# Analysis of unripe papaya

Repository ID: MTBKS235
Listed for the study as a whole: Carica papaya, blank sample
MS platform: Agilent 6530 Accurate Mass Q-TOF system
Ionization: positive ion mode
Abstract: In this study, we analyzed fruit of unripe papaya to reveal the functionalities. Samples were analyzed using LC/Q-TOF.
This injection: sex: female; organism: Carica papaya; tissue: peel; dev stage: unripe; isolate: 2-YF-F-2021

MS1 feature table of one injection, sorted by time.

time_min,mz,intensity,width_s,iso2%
23.43,214.180,2.6e3,13,-
23.45,158.001,1.2e3,5,-
23.49,232.190,1.3e3,4,-
23.50,101.070,1.5e3,10,-
23.51,140.955,1.9e3,22,-
23.53,128.952,1.2e3,11,-
23.57,490.334,1.4e3,4,-
23.58,109.944,1.4e3,26,-
23.61,87.925,1.6e3,10,-
23.61,223.064,2.2e3,21,-
23.62,239.132,1.5e3,4,-
23.63,115.111,2.1e3,7,-
23.64,59.051,3.0e3,8,-
23.69,239.128,2.5e3,14,-
23.71,261.110,2.9e3,9,-
23.74,924.015,2.9e3,21,-
23.74,121.139,2.4e3,21,-
23.74,182.981,1.7e3,4,-
23.74,128.952,1.2e3,27,-
23.77,239.131,2.0e3,2,-
23.78,59.055,1.2e3,3,-
23.84,221.138,1.9e3,6,-
23.84,77.502,1.3e3,20,-
23.85,115.075,2.4e3,6,-
23.85,59.052,1.3e3,3,-
23.85,103.956,1.2e3,37,-
23.86,140.955,1.7e3,3,-
23.86,158.001,1.3e3,9,-
23.88,182.977,1.7e3,5,-
23.93,182.981,1.5e3,5,-
23.97,223.063,2.3e3,63,-
23.98,77.502,1.3e3,1,-
24.00,163.131,2.3e3,30,-
24.01,140.955,2.1e3,7,-
24.03,694.140,1.2e3,21,-
24.05,217.107,1.9e3,37,-
24.06,240.130,2.5e3,2,-
24.06,140.958,1.7e3,3,-
24.07,277.083,1.3e3,5,-
24.08,313.162,2.0e3,5,-
24.08,291.180,2.7e3,5,-
24.08,77.039,1.6e3,14,-
24.09,182.981,1.5e3,4,-
24.11,217.108,1.4e3,2,-
24.13,182.975,1.6e3,4,-
24.13,140.954,1.5e3,6,-
24.16,182.980,1.4e3,3,-
24.16,277.083,1.3e3,7,-
24.16,128.952,1.4e3,6,-
24.17,59.053,1.5e3,11,-
24.17,124.963,1.4e3,23,-
24.18,262.113,2.9e3,14,-
24.21,140.956,1.9e3,9,-
24.23,128.953,1.2e3,12,-
24.25,182.980,1.8e3,3,-
24.26,131.930,1.7e3,119,-
24.28,182.976,1.8e3,3,-
24.29,924.015,2.6e3,21,-
24.30,182.980,1.7e3,3,-
24.32,113.963,1.5e3,13,-
24.35,217.107,1.8e3,23,-
24.35,109.944,1.4e3,35,-
24.37,182.978,1.3e3,2,-
24.38,182.976,1.4e3,2,-
24.39,256.153,1.3e3,3,-
24.40,205.142,1.3e3,2,-
24.42,189.020,1.4e3,5,-
24.42,408.306,1.3e3,19,-
24.43,77.039,3.0e3,7,-
24.43,123.045,1.7e3,8,-
24.43,182.980,1.5e3,3,-
24.43,339.052,1.2e3,4,-
24.44,270.170,1.6e3,9,-
24.44,329.023,1.6e3,7,-
24.44,263.113,1.2e3,1,-
24.46,130.159,1.2e3,5,-
24.47,111.984,1.2e3,42,-
24.48,694.141,1.3e3,21,-
24.49,228.194,1.6e3,2,-
24.54,252.159,1.2e3,5,-
24.55,199.180,1.8e3,6,-
24.56,227.126,1.9e3,6,-
24.58,163.127,2.6e3,4,-
24.59,262.116,1.4e3,5,-
24.60,182.975,1.3e3,1,-
24.63,924.016,2.5e3,21,-
24.64,77.501,1.2e3,5,-
24.64,240.131,1.4e3,1,-
24.66,163.129,2.4e3,6,-
24.71,240.130,1.3e3,3,-
24.71,98.963,1.4e3,11,-
24.76,182.981,1.4e3,3,-
24.79,223.066,1.4e3,2,-
24.83,59.053,1.7e3,7,-
24.83,193.156,1.8e3,7,-
24.86,140.956,1.7e3,20,-
24.87,175.146,1.2e3,7,-
24.88,103.956,1.4e3,68,-
24.89,205.146,1.7e3,3,-
24.93,924.015,2.4e3,21,-
24.93,128.949,1.2e3,3,-
24.95,59.057,1.3e3,2,-
24.98,193.152,1.5e3,3,-
24.99,124.964,1.3e3,8,-
24.99,182.977,1.6e3,3,-
25.01,87.925,1.5e3,34,-
25.02,193.146,1.2e3,2,-
25.03,408.307,1.2e3,21,-
25.07,694.139,1.2e3,10,-
25.08,182.979,1.8e3,8,-
25.09,223.064,2.5e3,40,-
25.11,237.111,2.9e3,6,-
25.13,163.132,1.9e3,2,-
25.14,59.053,1.3e3,5,-
25.17,163.130,2.2e3,23,-
25.17,290.268,1.2e3,2,-
25.17,140.956,1.7e3,15,-
25.18,213.999,1.3e3,7,-
25.18,181.973,1.4e3,6,-
25.20,121.168,1.3e3,2,-
25.21,182.978,2.0e3,2,-
25.22,182.975,1.5e3,2,-
25.27,113.963,1.4e3,29,-
25.29,181.122,1.4e3,5,-
25.29,59.056,1.3e3,8,-
25.30,182.979,1.5e3,5,-
25.37,101.070,1.8e3,6,-
25.41,182.980,1.5e3,4,-
25.41,408.307,1.4e3,17,-
25.41,694.140,1.3e3,21,-
25.42,223.063,2.4e3,13,-
25.43,140.957,1.8e3,16,-
25.43,98.963,1.3e3,9,-
25.43,59.053,1.2e3,3,-
25.46,254.138,1.5e3,5,-
25.48,259.095,2.4e3,3,-
25.49,109.944,1.4e3,29,-
25.50,59.054,1.5e3,7,-
25.52,254.135,1.4e3,2,-
25.55,182.974,1.3e3,3,-
25.56,272.259,1.5e3,3,-
25.57,111.984,1.2e3,22,-
25.57,249.205,1.5e3,9,-
25.57,98.965,1.2e3,2,-
25.59,140.954,1.6e3,1,-
25.62,182.978,1.6e3,14,-
25.65,113.962,1.3e3,9,-
25.67,924.014,2.4e3,16,-
25.70,163.131,1.9e3,22,-
25.71,182.976,1.5e3,7,-
25.71,109.943,1.7e3,2,-
25.73,101.072,2.5e3,80,-
25.74,140.955,1.7e3,4,-
25.74,111.983,1.3e3,7,-
25.76,59.056,1.3e3,3,-
25.77,924.014,2.5e3,4,-
25.79,288.288,1.8e3,5,-
25.79,131.930,1.4e3,7,-
25.80,228.195,1.9e3,16,-
25.81,140.957,1.4e3,6,-
25.82,694.138,1.3e3,19,-
25.83,131.930,1.7e3,12,-
25.83,59.056,1.4e3,5,-
25.84,267.193,1.3e3,6,-
25.85,59.053,1.5e3,2,-
25.86,924.014,2.4e3,21,-
25.86,694.148,1.2e3,1,-
25.86,408.307,1.2e3,11,-
25.87,113.963,1.3e3,51,-
25.98,163.131,2.3e3,18,-
26.02,182.979,1.7e3,13,-
26.10,140.957,1.3e3,10,-
26.13,217.107,3.0e3,63,-
26.14,131.930,1.4e3,11,-
26.14,158.968,3.0e3,4,-
26.14,87.925,1.3e3,38,-
26.16,182.979,1.4e3,3,-
26.17,694.140,1.4e3,20,-
26.17,88.933,1.2e3,4,-
26.18,228.195,1.7e3,13,-
26.20,105.070,2.6e3,2,-
26.20,267.123,1.6e3,5,-
26.20,425.135,2.1e3,3,-
26.20,182.972,1.4e3,2,-
26.21,409.161,3.0e3,5,-
26.22,418.222,2.4e3,5,-
26.22,105.069,1.9e3,2,-
26.23,425.138,1.6e3,2,-
26.23,163.131,1.8e3,4,-
26.23,59.056,1.5e3,29,-
26.26,214.253,1.7e3,5,-
26.27,228.196,1.7e3,5,-
26.28,239.130,2.7e3,2,-
26.30,182.976,1.5e3,5,-
26.31,230.247,1.3e3,5,-
26.33,140.959,1.3e3,5,-
26.35,228.195,1.8e3,15,-
26.35,182.972,1.5e3,3,-
26.36,72.937,1.4e3,18,-
26.37,172.169,2.2e3,5,-
26.37,140.956,1.3e3,10,-
26.42,140.959,1.3e3,2,-
26.51,158.153,1.3e3,38,-
26.52,121.139,2.9e3,21,-
26.53,924.014,2.4e3,21,-
26.56,182.978,1.5e3,2,-
26.56,131.930,1.5e3,25,-
26.57,408.307,1.3e3,3,-
26.59,217.107,3.0e3,28,-
26.59,97.968,2.6e3,109,-
26.59,140.957,1.3e3,5,-
26.60,59.059,1.2e3,3,-
26.62,228.197,1.6e3,3,-
26.62,408.308,1.2e3,6,-
26.63,694.140,1.3e3,5,-
26.64,182.974,1.6e3,6,-
26.67,163.131,2.0e3,29,-
26.68,387.178,1.2e3,3,-
26.70,121.138,2.8e3,14,-
26.70,182.974,1.5e3,6,-
26.70,59.057,1.2e3,2,-
26.72,140.958,1.6e3,7,-
26.74,87.925,1.3e3,8,-
26.77,239.129,2.3e3,3,-
26.77,265.102,2.1e3,4,-
26.79,408.308,1.2e3,8,-
26.80,265.105,1.9e3,9,-
26.81,163.131,1.9e3,14,-
26.81,182.978,1.5e3,3,-
26.84,330.263,2.4e3,4,-
26.86,182.978,1.8e3,1,-
26.86,130.159,1.4e3,69,-
26.86,59.054,1.3e3,6,-
26.86,158.968,3.0e3,43,-
26.86,140.957,1.4e3,6,-
26.89,98.963,1.3e3,6,-
26.89,924.014,2.4e3,21,-
26.91,228.197,1.4e3,3,-
26.92,59.058,1.4e3,3,-
26.96,140.958,1.3e3,8,-
27.01,109.944,1.2e3,25,-
27.04,182.978,1.7e3,4,-
27.06,223.095,2.6e3,7,-
27.07,163.131,1.6e3,15,-
27.10,228.194,1.5e3,18,-
27.11,158.081,1.2e3,17,-
27.13,274.273,1.3e3,11,-
27.13,59.057,1.5e3,6,-
27.14,408.308,1.2e3,8,-
27.14,182.980,1.6e3,1,-
27.16,140.959,1.4e3,5,-
27.20,113.963,1.4e3,11,-
27.20,182.980,1.8e3,2,-
27.20,72.937,1.4e3,23,-
27.23,408.309,1.4e3,6,-
27.23,228.197,1.4e3,7,-
27.23,140.957,1.3e3,11,-
27.23,303.309,1.3e3,4,-
27.28,98.982,1.5e3,7,-
27.28,694.138,1.2e3,7,-
27.28,274.272,1.5e3,4,-
27.30,163.128,1.2e3,2,-
27.30,331.003,2.0e3,8,-
27.30,228.194,1.5e3,5,-
27.36,182.976,1.7e3,18,-
27.36,331.000,1.5e3,2,-
27.37,140.958,1.6e3,18,-
27.40,59.057,1.5e3,23,-
27.42,228.196,1.5e3,11,-
27.42,185.111,1.4e3,2,-
27.44,163.131,1.7e3,7,-
27.47,217.145,1.8e3,5,-
27.47,182.980,1.6e3,4,-
27.47,408.307,1.3e3,13,-
27.47,217.142,1.9e3,4,-
27.47,185.111,1.6e3,3,-
27.48,131.930,1.6e3,38,-
27.50,109.944,1.2e3,13,-
27.52,252.123,1.6e3,4,-
27.55,158.969,2.7e3,14,-
27.57,322.222,2.5e3,5,-
27.57,182.976,1.7e3,2,-
27.59,924.014,2.3e3,16,-
27.59,228.194,1.3e3,7,-
27.60,158.080,1.4e3,7,-
27.62,182.978,1.5e3,4,-
27.64,694.141,1.3e3,21,-
27.64,228.198,1.5e3,4,-
27.66,748.035,1.2e3,4,-
27.66,130.159,1.2e3,5,-
27.67,256.227,1.2e3,3,-
27.71,107.070,2.0e3,4,-
27.72,219.195,1.7e3,8,-
27.73,121.138,2.7e3,3,-
27.74,107.072,1.3e3,4,-
27.79,182.973,1.5e3,6,-
27.79,297.079,1.2e3,6,-
27.81,182.977,1.4e3,1,-
27.82,228.195,1.9e3,20,-
27.83,694.142,1.4e3,17,-
27.84,437.192,2.8e3,4,-
27.84,446.253,2.2e3,5,-
27.84,453.166,1.4e3,4,-
27.85,119.086,1.9e3,4,-
27.86,217.145,1.4e3,2,-
27.87,924.015,2.2e3,21,-
27.90,217.143,1.8e3,3,-
27.90,408.307,1.3e3,5,-
27.90,239.128,3.0e3,50,-
27.92,130.158,1.6e3,16,-
27.92,103.956,1.5e3,162,-
27.96,182.976,1.5e3,2,-
27.97,140.956,1.2e3,2,-
27.98,182.972,1.3e3,2,-
27.99,239.129,2.5e3,3,-
28.00,182.978,1.4e3,3,-
28.03,239.134,2.4e3,4,-
28.03,131.930,1.4e3,21,-
28.04,408.310,1.2e3,3,-
28.04,228.196,1.2e3,4,-
28.07,199.169,3.0e3,5,-
28.07,184.004,1.6e3,6,-
28.07,694.142,1.2e3,6,-
28.09,69.071,1.9e3,6,-
28.13,408.308,1.4e3,11,-
28.14,182.974,1.3e3,3,-
28.16,158.968,3.0e3,38,-
28.18,59.057,1.6e3,8,-
28.21,182.976,1.6e3,3,-
28.23,244.226,1.9e3,8,-
28.25,924.014,2.6e3,22,-
28.26,230.247,1.5e3,22,-
28.27,140.957,1.2e3,3,-
28.30,182.974,1.7e3,4,-
28.34,182.976,1.3e3,5,-
28.35,228.197,1.4e3,2,-
28.36,185.096,1.2e3,2,-
28.43,158.968,2.6e3,10,-
28.46,182.979,1.4e3,2,-
28.48,182.974,1.4e3,2,-
28.48,230.247,1.3e3,15,-
28.50,158.968,2.4e3,21,-
28.51,163.134,1.5e3,3,-
28.54,239.128,2.9e3,31,-
28.56,694.142,1.3e3,8,-
28.57,230.245,1.2e3,5,-
28.57,532.346,1.5e3,5,-
28.57,353.268,1.3e3,4,-
28.58,59.057,1.4e3,6,-
28.60,140.960,1.2e3,5,-
28.62,230.247,1.3e3,10,-
28.65,182.975,1.4e3,1,-
28.66,924.014,2.3e3,21,-
28.67,408.308,1.3e3,16,-
28.68,129.127,1.7e3,7,-
28.68,185.092,1.2e3,2,-
28.69,163.075,3.0e3,155,-
28.69,112.120,2.7e3,6,-
28.73,59.058,1.5e3,6,-
28.75,228.195,1.8e3,47,-
28.76,258.278,1.3e3,7,-
28.77,158.081,1.5e3,12,-
28.79,218.208,1.4e3,11,-
28.79,408.307,1.3e3,6,-
28.81,140.958,1.3e3,19,-
28.81,182.972,1.5e3,22,-
28.82,694.141,1.4e3,12,-
28.85,131.929,1.2e3,11,-
28.87,149.025,1.6e3,4,-
28.87,237.113,2.4e3,6,-
28.88,408.306,1.3e3,11,-
28.93,537.303,2.9e3,5,-
28.95,228.196,1.6e3,10,-
28.96,199.165,1.6e3,3,-
28.97,496.338,1.4e3,5,-
29.01,163.131,2.0e3,97,-
29.01,59.058,2.0e3,17,-
29.02,239.129,2.6e3,6,-
29.02,105.034,1.2e3,8,-
29.03,199.166,1.5e3,3,-
29.04,167.070,2.8e3,6,-
29.04,748.037,1.2e3,13,-
29.04,230.247,1.3e3,16,-
29.06,924.015,2.3e3,21,-
29.06,215.163,1.9e3,6,-
29.06,221.118,1.3e3,2,-
29.07,140.961,1.5e3,2,-
29.07,127.113,1.4e3,5,-
29.09,182.972,1.4e3,5,-
29.12,408.307,1.4e3,9,-
29.13,199.169,1.5e3,6,-
29.14,239.127,3.0e3,4,-
29.16,694.140,1.4e3,21,-
29.16,218.210,1.2e3,14,-
29.18,213.148,1.3e3,6,-
29.18,182.968,1.2e3,2,-
29.18,158.968,2.2e3,32,-
29.19,158.081,1.5e3,27,-
29.19,239.129,2.5e3,1,-
29.20,230.247,1.4e3,17,-
